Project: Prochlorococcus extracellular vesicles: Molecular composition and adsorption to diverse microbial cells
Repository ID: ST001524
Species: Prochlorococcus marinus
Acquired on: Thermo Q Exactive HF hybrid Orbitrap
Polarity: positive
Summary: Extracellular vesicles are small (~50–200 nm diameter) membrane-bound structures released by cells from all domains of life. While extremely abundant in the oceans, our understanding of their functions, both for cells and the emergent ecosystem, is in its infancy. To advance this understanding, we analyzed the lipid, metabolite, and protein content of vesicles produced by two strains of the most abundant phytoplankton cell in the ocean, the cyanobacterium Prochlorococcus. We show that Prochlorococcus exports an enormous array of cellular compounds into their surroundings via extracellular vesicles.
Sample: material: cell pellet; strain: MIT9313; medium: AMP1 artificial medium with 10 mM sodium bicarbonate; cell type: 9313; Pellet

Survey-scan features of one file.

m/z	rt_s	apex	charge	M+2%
314.002	649	1.4e5	-	-
270.012	649	8.1e4	-	-
177.077	649	5.7e4	-	-
221.987	650	6.2e4	-	-
140.004	651	1.2e5	-	-
115.060	651	6.3e4	-	-
223.987	652	9.6e4	-	-
165.030	652	7.8e4	-	-
123.007	652	6.0e4	-	-
124.004	652	5.9e4	-	-
146.980	653	2.3e5	-	-
199.006	653	9.4e4	-	-
437.997	653	1.5e5	-	-
142.119	653	1.1e5	-	-
253.965	653	9.1e4	-	-
350.017	653	6.8e4	-	-
240.986	654	6.9e4	-	-
158.015	654	5.5e4	-	-
126.103	655	2.3e5	-	-
120.973	655	9.6e4	-	-
113.108	655	7.0e4	-	-
137.984	655	5.8e4	-	-
238.988	656	2.1e5	-	-
237.001	656	6.4e4	-	-
237.987	657	5.8e5	-	-
239.985	657	2.2e5	-	-
227.018	657	1.9e5	-	-
231.983	657	1.8e5	1	-
223.021	657	1.5e5	-	-
236.953	657	1.4e5	-	-
394.007	657	9.4e4	-	-
352.980	657	9.3e4	-	-
498.951	657	8.6e4	-	-
396.970	657	7.6e4	-	-
295.978	657	7.5e4	-	-
456.959	657	7.1e4	-	-
195.974	657	6.1e4	-	-
186.944	657	6.0e4	-	-
103.051	657	5.8e4	-	-
163.033	658	3.8e5	-	-
241.019	658	3.4e5	-	-
219.989	658	2.0e5	-	-
222.024	658	1.3e5	-	-
454.961	658	9.9e4	-	-
267.976	658	8.0e4	-	-
161.999	658	7.8e4	-	-
238.951	658	6.2e4	-	-
220.990	658	6.1e4	-	-
303.959	658	6.0e4	-	-
209.026	658	5.9e4	-	-
221.023	659	4.7e5	-	-
180.055	659	6.8e4	-	-
143.067	660	9.8e4	-	-
528.354	660	7.4e4	-	-
193.065	660	6.9e4	-	-
279.001	660	6.8e4	-	-
179.997	660	5.7e4	-	-
165.064	661	2.3e5	-	-
367.094	661	1.7e5	-	-
449.147	661	1.4e5	-	-
381.110	661	5.9e4	-	-
166.082	662	1.4e5	-	-
167.048	663	6.2e4	-	-
252.068	665	4.8e5	1	22
193.043	665	1.7e5	-	-
309.025	665	9.1e4	-	-
192.009	665	6.8e4	-	-
199.094	665	6.0e4	-	-
194.078	666	6.6e5	1	15
111.092	666	4.6e5	-	-
310.058	666	9.7e4	-	-
237.102	666	7.3e4	-	-
235.104	667	4.8e5	-	-
255.087	667	2.3e5	-	-
340.036	667	7.5e4	-	-
256.088	667	7.5e4	-	-
340.048	667	5.9e4	-	-
343.054	667	5.8e4	-	-
197.096	668	4.1e5	-	-
131.082	668	1.3e5	-	-
196.062	668	1.1e5	-	-
268.045	668	6.3e4	-	-
238.123	669	3.1e5	-	-
251.034	669	1.5e5	-	-
134.101	669	6.9e4	-	-
257.084	669	6.3e4	-	-
251.124	670	3.7e5	-	-
247.140	670	9.6e4	-	-
254.053	670	8.9e4	-	-
125.090	670	6.4e4	-	-
214.191	670	5.9e4	-	-
154.134	670	5.7e5	1	-
188.102	670	1.7e5	-	-
245.107	670	1.1e5	-	-
126.078	670	7.3e4	-	-
214.119	670	6.8e4	-	-
325.081	670	5.6e4	-	-
246.091	672	4.0e5	1	-
459.184	672	3.3e5	1	-
156.077	672	3.2e5	-	-
